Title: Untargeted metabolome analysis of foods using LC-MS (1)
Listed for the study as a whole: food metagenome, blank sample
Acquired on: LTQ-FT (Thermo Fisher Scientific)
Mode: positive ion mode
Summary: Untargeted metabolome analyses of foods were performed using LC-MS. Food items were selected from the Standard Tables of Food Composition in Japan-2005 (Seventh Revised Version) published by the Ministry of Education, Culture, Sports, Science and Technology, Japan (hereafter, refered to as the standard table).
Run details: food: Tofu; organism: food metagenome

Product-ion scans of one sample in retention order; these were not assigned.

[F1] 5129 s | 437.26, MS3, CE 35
pk 234.371 12; pk 245.236 17; pk 345.214 16; pk 393.915 100; pk 394.519 11; pk 419.719 18

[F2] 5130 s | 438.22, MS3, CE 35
pk 261.283 6; pk 284.609 10; pk 314.555 5; pk 315.308 3; pk 390.649 8; pk 394.054 36; pk 395.156 100; pk 403.461 4

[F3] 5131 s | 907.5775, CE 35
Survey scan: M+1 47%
pk 313.369 22; pk 314.285 25; pk 393.046 3; pk 432.894 6; pk 436.203 22; pk 437.203 14; pk 454.287 100; pk 455.230 85; pk 564.518 6; pk 583.275 4; pk 629.628 4; pk 681.245 7; pk 706.122 4; pk 750.526 5; pk 827.787 9; pk 862.420 8; pk 877.147 23; pk 890.063 43; pk 891.491 9

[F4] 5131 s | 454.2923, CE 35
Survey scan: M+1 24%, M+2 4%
pk 314.262 42; pk 315.331 26; pk 436.131 6; pk 437.151 100; pk 438.278 86

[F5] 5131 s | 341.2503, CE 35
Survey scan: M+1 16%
pk 247.296 3; pk 299.285 4; pk 323.342 100

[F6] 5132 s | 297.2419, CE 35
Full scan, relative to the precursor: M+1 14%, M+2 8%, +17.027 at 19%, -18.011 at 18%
pk 196.997 5; pk 213.151 4; pk 239.109 13; pk 279.230 100

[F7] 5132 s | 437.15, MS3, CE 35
pk 150.242 21; pk 198.550 10; pk 313.476 6; pk 325.255 35; pk 361.649 28; pk 393.138 22; pk 394.014 100

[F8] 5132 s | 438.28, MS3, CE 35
pk 283.400 26; pk 284.517 18; pk 310.887 13; pk 337.382 23; pk 390.345 32; pk 394.661 41; pk 395.336 100; pk 420.237 8

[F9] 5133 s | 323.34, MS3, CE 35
pk 121.013 10; pk 128.685 6; pk 143.049 8; pk 144.994 7; pk 149.161 5; pk 151.057 7; pk 165.062 7; pk 169.146 26; pk 171.106 12; pk 183.152 53; pk 191.190 6; pk 197.136 49; pk 205.238 8; pk 207.137 5; pk 211.364 5; pk 245.251 20; pk 247.159 40; pk 279.080 6; pk 285.272 7; pk 287.405 16; pk 295.168 14; pk 305.301 100

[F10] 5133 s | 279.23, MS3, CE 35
pk 99.002 8; pk 108.946 7; pk 121.044 7; pk 132.962 13; pk 147.187 7; pk 149.082 14; pk 151.011 11; pk 161.197 16; pk 169.065 17; pk 173.137 13; pk 183.098 17; pk 186.958 7; pk 195.170 13; pk 197.154 19; pk 201.394 16; pk 203.256 26; pk 221.237 74; pk 231.347 7; pk 233.230 8; pk 237.426 18; pk 243.378 38; pk 261.185 100

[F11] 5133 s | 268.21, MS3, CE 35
pk 212.032 100; pk 252.172 8

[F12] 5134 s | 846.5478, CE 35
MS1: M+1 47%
pk 688.359 52; pk 728.469 44; pk 792.567 12; pk 810.543 56; pk 828.446 100

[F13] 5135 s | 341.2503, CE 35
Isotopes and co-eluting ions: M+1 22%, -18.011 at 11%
pk 245.213 4; pk 247.239 6; pk 305.238 4; pk 323.342 100

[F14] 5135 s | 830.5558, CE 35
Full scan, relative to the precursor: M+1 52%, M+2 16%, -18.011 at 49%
pk 467.416 30; pk 468.936 47; pk 523.483 41; pk 536.482 27; pk 568.785 88; pk 591.454 13; pk 592.417 15; pk 672.320 63; pk 712.529 57; pk 714.445 100; pk 729.821 17; pk 749.396 34; pk 756.673 49; pk 794.368 65; pk 812.747 80

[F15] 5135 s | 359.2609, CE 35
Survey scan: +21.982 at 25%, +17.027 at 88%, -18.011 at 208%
pk 247.026 4; pk 251.287 22; pk 341.255 100

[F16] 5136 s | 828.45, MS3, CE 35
pk 381.171 26; pk 617.121 15; pk 810.468 100

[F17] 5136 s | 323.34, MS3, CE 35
pk 104.996 7; pk 119.088 24; pk 124.837 7; pk 131.165 9; pk 134.945 8; pk 149.239 10; pk 156.992 7; pk 169.138 39; pk 182.986 83; pk 197.038 16; pk 203.168 13; pk 205.014 23; pk 211.188 25; pk 223.230 17; pk 241.398 7; pk 245.492 48; pk 247.133 26; pk 253.423 7; pk 286.644 8; pk 287.304 8; pk 295.201 33; pk 305.340 100

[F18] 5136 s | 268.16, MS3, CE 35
pk 212.071 100; pk 252.168 6

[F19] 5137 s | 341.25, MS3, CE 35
pk 101.993 6; pk 135.131 6; pk 144.814 3; pk 149.204 5; pk 157.241 8; pk 159.049 11; pk 173.018 22; pk 183.258 15; pk 187.068 8; pk 189.080 6; pk 197.098 6; pk 200.897 10; pk 226.915 19; pk 233.386 15; pk 247.144 45; pk 251.381 43; pk 259.297 4; pk 261.215 9; pk 281.075 6; pk 302.998 11; pk 313.481 8; pk 323.341 100

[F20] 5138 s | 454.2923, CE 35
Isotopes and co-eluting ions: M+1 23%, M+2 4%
pk 313.402 43; pk 393.264 4; pk 436.180 100

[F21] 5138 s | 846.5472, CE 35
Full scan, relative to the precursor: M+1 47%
pk 688.387 66; pk 728.512 42; pk 792.417 12; pk 810.613 59; pk 828.489 100

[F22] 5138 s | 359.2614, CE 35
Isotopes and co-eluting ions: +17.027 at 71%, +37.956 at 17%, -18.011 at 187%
pk 251.198 19; pk 265.245 10; pk 341.309 100

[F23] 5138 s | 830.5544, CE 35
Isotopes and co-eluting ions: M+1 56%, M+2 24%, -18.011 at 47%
pk 637.242 18; pk 672.580 22; pk 690.481 20; pk 707.351 27; pk 730.575 14; pk 731.469 28; pk 757.393 100; pk 811.386 23

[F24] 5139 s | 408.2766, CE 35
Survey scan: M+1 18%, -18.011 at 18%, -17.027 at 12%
pk 119.140 6; pk 148.006 6; pk 201.099 15; pk 208.267 7; pk 211.224 14; pk 213.029 9; pk 243.101 22; pk 271.284 13; pk 273.279 7; pk 304.345 6; pk 319.041 8; pk 323.326 20; pk 336.317 7; pk 341.188 59; pk 347.114 7; pk 355.279 22; pk 358.915 13; pk 372.767 14; pk 378.258 9; pk 388.931 10; pk 390.225 100; pk 391.150 21

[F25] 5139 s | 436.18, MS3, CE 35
pk 282.190 9; pk 313.352 7; pk 338.353 3; pk 393.209 100; pk 418.539 8

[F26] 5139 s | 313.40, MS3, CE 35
pk 94.961 21; pk 96.938 15; pk 102.757 6; pk 108.987 12; pk 111.006 4; pk 120.892 7; pk 123.034 19; pk 125.179 3; pk 135.158 6; pk 137.016 11; pk 138.980 3; pk 146.035 4; pk 150.777 9; pk 165.104 18; pk 177.306 5; pk 221.169 17; pk 237.268 6; pk 239.110 56; pk 241.576 4; pk 257.242 100

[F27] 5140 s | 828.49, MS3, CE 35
pk 688.624 7; pk 792.732 8; pk 810.582 100

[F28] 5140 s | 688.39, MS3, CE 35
pk 232.501 39; pk 329.842 73; pk 505.869 100

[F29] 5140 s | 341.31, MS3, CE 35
pk 107.043 7; pk 121.202 4; pk 125.163 3; pk 135.320 8; pk 144.807 5; pk 149.077 7; pk 159.093 13; pk 164.031 4; pk 171.849 4; pk 173.098 7; pk 181.140 5; pk 209.143 8; pk 233.356 24; pk 240.215 6; pk 241.100 3; pk 251.178 36; pk 281.380 11; pk 305.115 7; pk 323.279 100

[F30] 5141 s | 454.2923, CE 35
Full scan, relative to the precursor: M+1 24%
pk 313.375 42; pk 393.223 3; pk 436.188 100

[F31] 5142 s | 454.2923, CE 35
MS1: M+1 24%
pk 313.333 38; pk 393.255 3; pk 436.180 100; pk 437.151 12

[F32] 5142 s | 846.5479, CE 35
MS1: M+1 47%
pk 688.423 56; pk 728.498 40; pk 792.479 15; pk 810.623 53; pk 828.430 100

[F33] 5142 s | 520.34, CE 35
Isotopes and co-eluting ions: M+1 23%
pk 184.020 57; pk 467.305 4; pk 501.858 9; pk 502.495 100; pk 510.418 3

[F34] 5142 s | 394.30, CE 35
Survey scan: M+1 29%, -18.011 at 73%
pk 130.880 7; pk 186.966 12; pk 193.044 5; pk 213.166 7; pk 225.131 7; pk 240.953 7; pk 305.255 5; pk 312.989 26; pk 323.186 19; pk 341.303 100; pk 348.256 7; pk 350.393 3; pk 359.066 12; pk 374.133 6; pk 384.772 19

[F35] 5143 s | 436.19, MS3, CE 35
pk 282.393 7; pk 393.149 100; pk 418.208 6

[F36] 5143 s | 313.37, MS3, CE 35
pk 94.999 11; pk 97.123 12; pk 103.035 6; pk 109.032 13; pk 111.226 9; pk 117.174 4; pk 120.815 5; pk 123.033 10; pk 125.040 5; pk 126.787 4; pk 137.017 13; pk 151.163 11; pk 173.116 8; pk 201.561 5; pk 218.945 4; pk 226.795 3; pk 239.066 42; pk 257.262 100

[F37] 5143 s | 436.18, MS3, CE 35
pk 282.447 5; pk 393.217 100; pk 418.371 5

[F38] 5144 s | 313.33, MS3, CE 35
pk 93.181 4; pk 94.991 26; pk 97.004 8; pk 98.747 6; pk 109.012 12; pk 110.950 5; pk 122.996 6; pk 125.062 4; pk 137.061 6; pk 138.969 6; pk 151.255 4; pk 164.793 5; pk 187.308 7; pk 201.194 9; pk 215.330 22; pk 219.290 5; pk 221.319 5; pk 223.411 5; pk 239.122 64; pk 257.322 100; pk 298.207 8

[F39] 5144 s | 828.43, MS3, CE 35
pk 269.332 5; pk 292.054 8; pk 688.290 3; pk 712.476 8; pk 792.692 9; pk 798.704 8; pk 810.435 100

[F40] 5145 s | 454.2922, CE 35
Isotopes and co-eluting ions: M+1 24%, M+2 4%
pk 313.296 42; pk 393.183 5; pk 436.186 100

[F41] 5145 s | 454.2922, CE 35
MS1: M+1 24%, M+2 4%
pk 313.298 44; pk 314.378 21; pk 393.249 5; pk 436.204 100; pk 437.166 44

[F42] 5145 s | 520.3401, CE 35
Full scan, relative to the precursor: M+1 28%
pk 184.053 71; pk 270.298 4; pk 502.530 100

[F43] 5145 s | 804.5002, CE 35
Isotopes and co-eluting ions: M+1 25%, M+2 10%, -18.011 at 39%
pk 541.282 25; pk 544.239 17; pk 606.907 47; pk 628.273 11; pk 645.236 55; pk 654.089 6; pk 654.749 24; pk 663.642 44; pk 672.414 26; pk 684.197 8; pk 686.344 73; pk 750.843 29; pk 768.432 65; pk 786.511 100

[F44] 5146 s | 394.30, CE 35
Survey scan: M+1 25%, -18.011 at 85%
pk 133.877 5; pk 149.041 4; pk 155.053 4; pk 156.907 5; pk 169.084 6; pk 193.090 5; pk 195.176 4; pk 218.992 18; pk 243.187 5; pk 248.137 7; pk 261.062 8; pk 282.047 6; pk 298.203 4; pk 317.087 9; pk 327.069 5; pk 338.216 8; pk 341.236 100; pk 345.395 14; pk 358.945 33; pk 363.195 5; pk 376.094 59; pk 377.025 29

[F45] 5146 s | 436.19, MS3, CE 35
pk 282.350 5; pk 393.252 100; pk 418.429 6

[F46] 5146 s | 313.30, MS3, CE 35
pk 94.991 26; pk 97.129 12; pk 98.677 10; pk 109.037 53; pk 111.142 9; pk 112.987 9; pk 115.274 5; pk 117.076 3; pk 123.010 7; pk 136.997 36; pk 145.116 13; pk 157.126 15; pk 178.981 10; pk 181.248 3; pk 187.258 16; pk 207.688 15; pk 221.420 3; pk 239.116 64; pk 257.311 100; pk 295.265 9

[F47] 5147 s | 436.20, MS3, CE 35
pk 282.234 10; pk 393.180 100; pk 418.490 8

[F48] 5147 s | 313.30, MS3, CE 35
pk 94.968 35; pk 97.235 41; pk 109.039 46; pk 110.855 34; pk 122.988 16; pk 124.949 11; pk 135.350 11; pk 137.063 60; pk 138.959 22; pk 145.000 8; pk 153.210 5; pk 159.050 7; pk 173.485 14; pk 201.457 7; pk 215.276 20; pk 218.466 12; pk 221.274 29; pk 239.168 54; pk 239.946 4; pk 257.336 100

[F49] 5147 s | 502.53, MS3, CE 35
pk 443.339 100

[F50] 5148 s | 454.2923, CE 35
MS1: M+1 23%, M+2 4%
pk 313.262 31; pk 314.375 32; pk 393.241 5; pk 394.432 6; pk 436.206 93; pk 437.148 100

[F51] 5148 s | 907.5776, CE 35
pk 313.330 22; pk 393.145 3; pk 436.265 22; pk 454.192 100; pk 647.743 5; pk 749.280 4; pk 870.894 9; pk 876.388 4; pk 882.610 6; pk 889.941 10

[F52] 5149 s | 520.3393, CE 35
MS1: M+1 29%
pk 166.133 3; pk 184.038 48; pk 502.476 100

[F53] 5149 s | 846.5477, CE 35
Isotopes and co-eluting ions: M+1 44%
pk 688.365 69; pk 689.554 41; pk 728.452 49; pk 729.515 19; pk 792.700 16; pk 793.628 8; pk 810.552 47; pk 811.600 40; pk 828.486 100; pk 829.599 84

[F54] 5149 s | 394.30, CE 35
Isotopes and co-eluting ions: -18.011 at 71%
pk 134.013 27; pk 141.177 11; pk 185.221 28; pk 197.198 19; pk 229.235 42; pk 259.144 20; pk 284.132 12; pk 300.968 13; pk 309.190 29; pk 314.082 14; pk 316.361 49; pk 322.350 14; pk 326.670 56; pk 335.399 17; pk 345.154 53; pk 350.202 97; pk 353.186 26; pk 357.811 38; pk 359.058 95; pk 362.834 20; pk 376.197 100; pk 377.462 99

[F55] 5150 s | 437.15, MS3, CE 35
pk 282.471 6; pk 351.127 4; pk 393.113 100; pk 394.088 39; pk 418.437 8

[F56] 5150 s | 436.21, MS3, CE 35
pk 393.169 100; pk 418.270 7

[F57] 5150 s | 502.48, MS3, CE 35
pk 189.120 5; pk 262.724 7; pk 443.303 100

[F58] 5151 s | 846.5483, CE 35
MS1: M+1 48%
pk 688.391 65; pk 689.401 52; pk 728.363 42; pk 729.485 28; pk 746.622 3; pk 792.615 9; pk 793.493 11; pk 810.517 35; pk 811.504 42; pk 828.532 100; pk 829.596 68

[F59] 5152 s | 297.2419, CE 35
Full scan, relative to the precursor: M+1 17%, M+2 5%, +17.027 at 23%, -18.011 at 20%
pk 197.095 6; pk 211.064 3; pk 237.271 3; pk 239.241 12; pk 261.253 4; pk 279.148 100

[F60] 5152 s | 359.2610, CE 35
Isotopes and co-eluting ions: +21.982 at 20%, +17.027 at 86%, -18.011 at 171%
pk 247.077 4; pk 251.309 16; pk 265.310 13; pk 341.226 100

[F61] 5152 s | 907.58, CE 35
pk 389.119 13; pk 393.299 17; pk 436.341 4; pk 454.173 100; pk 647.658 22; pk 655.417 9; pk 685.326 6; pk 719.867 6; pk 736.017 13; pk 789.547 15; pk 833.213 11; pk 873.529 7; pk 889.519 20

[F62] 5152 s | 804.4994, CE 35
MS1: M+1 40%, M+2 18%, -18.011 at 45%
pk 306.681 20; pk 350.121 8; pk 392.436 8; pk 463.470 9; pk 529.767 44; pk 531.763 28; pk 545.583 23; pk 627.418 62; pk 645.610 33; pk 653.784 9; pk 654.423 46; pk 663.587 9; pk 664.422 11; pk 668.334 17; pk 670.102 19; pk 672.509 18; pk 686.482 13; pk 703.326 15; pk 732.282 9; pk 750.330 18; pk 768.404 56; pk 786.406 100

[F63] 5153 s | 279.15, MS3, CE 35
pk 91.075 13; pk 107.085 6; pk 110.867 12; pk 119.071 11; pk 125.120 5; pk 127.096 5; pk 137.076 6; pk 141.065 30; pk 149.102 35; pk 155.234 21; pk 162.982 6; pk 167.132 15; pk 168.976 36; pk 183.125 8; pk 201.282 6; pk 203.217 15; pk 219.311 18; pk 221.169 41; pk 234.978 7; pk 237.192 30; pk 243.383 10; pk 261.089 100
